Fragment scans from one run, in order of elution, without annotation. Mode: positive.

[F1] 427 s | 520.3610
strong (>30%): 104.108 184.073 481.327
medium (5-30%): 185.075 482.332 502.325 503.335
weak (<5%): 258.103 337.275 396.111 483.324

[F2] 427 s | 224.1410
strong (>30%): 93.071 121.064 165.055
medium (5-30%): 79.054 100.113 101.950 119.049 166.059
weak (<5%): 58.064 94.074 182.963

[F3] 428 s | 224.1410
strong (>30%): 165.055
medium (5-30%): 79.055 93.071 101.951 121.065 166.060
weak (<5%): 58.065 94.072 100.111 119.050 122.070 137.963

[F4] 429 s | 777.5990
strong (>30%): 184.073
medium (5-30%): 129.059 139.044 175.040 259.057 273.187 315.229 348.261 383.071 404.244 438.830 513.180 597.421 599.367 601.325 607.496 615.462 639.029 651.313 680.222 720.465 731.421 756.458 772.743

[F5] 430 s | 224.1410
strong (>30%): 93.070 165.055
medium (5-30%): 79.055 101.950 121.065 166.059
weak (<5%): 58.065 60.081 100.111 119.050 122.068

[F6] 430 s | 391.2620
strong (>30%): 149.023
medium (5-30%): 71.085 97.106 111.122 135.112 137.097 154.098 163.073 165.099 167.035 179.098 184.073 199.147 224.131 252.875 253.252 291.163 304.230 309.003 311.249 339.711 349.191 351.199 359.221 376.279 377.236
weak (<5%): 119.086 165.061 224.120 273.121 309.223 311.121 355.206 375.175

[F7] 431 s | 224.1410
strong (>30%): 93.071 121.065 165.055
medium (5-30%): 79.054 100.112 101.949 166.058
weak (<5%): 58.064 60.080 69.924 77.039 94.073 95.083 101.958 102.926 119.047 122.068 137.960 141.935 182.962

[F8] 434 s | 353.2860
strong (>30%): 187.111 261.220 315.195
medium (5-30%): 93.069 95.088 103.076 109.102 119.050 119.086 123.119 133.101 135.115 137.132 145.105 149.135 159.116 163.150 173.133 177.168 188.116 233.227 243.210 262.227 296.294 313.230 316.202 335.257 353.285
weak (<5%): 81.072 147.120 167.114 248.216 254.871 263.228 269.181 269.199

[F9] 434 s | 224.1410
strong (>30%): 93.071 121.065 165.056
medium (5-30%): 79.054 101.950 166.059
weak (<5%): 58.065 91.055 94.072 99.971 100.113 103.054 119.052 122.070 143.956 165.087 179.133

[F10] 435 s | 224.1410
strong (>30%): 93.070 165.055
medium (5-30%): 79.055 94.075 101.950 119.047 121.066 166.059
weak (<5%): 58.065 60.081 91.055 100.112 122.069 142.977

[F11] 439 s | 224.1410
strong (>30%): 121.065 165.055
medium (5-30%): 79.055 93.071 101.949 166.059
weak (<5%): 58.065 99.971 100.112 122.071 142.980

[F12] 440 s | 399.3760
strong (>30%): 296.294
medium (5-30%): 283.264 297.296
weak (<5%): 284.263

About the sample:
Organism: Camellia sinensis
Material: green tea
Study: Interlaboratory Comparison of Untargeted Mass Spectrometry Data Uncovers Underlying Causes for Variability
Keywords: natural products, green tea, comparison
Accession: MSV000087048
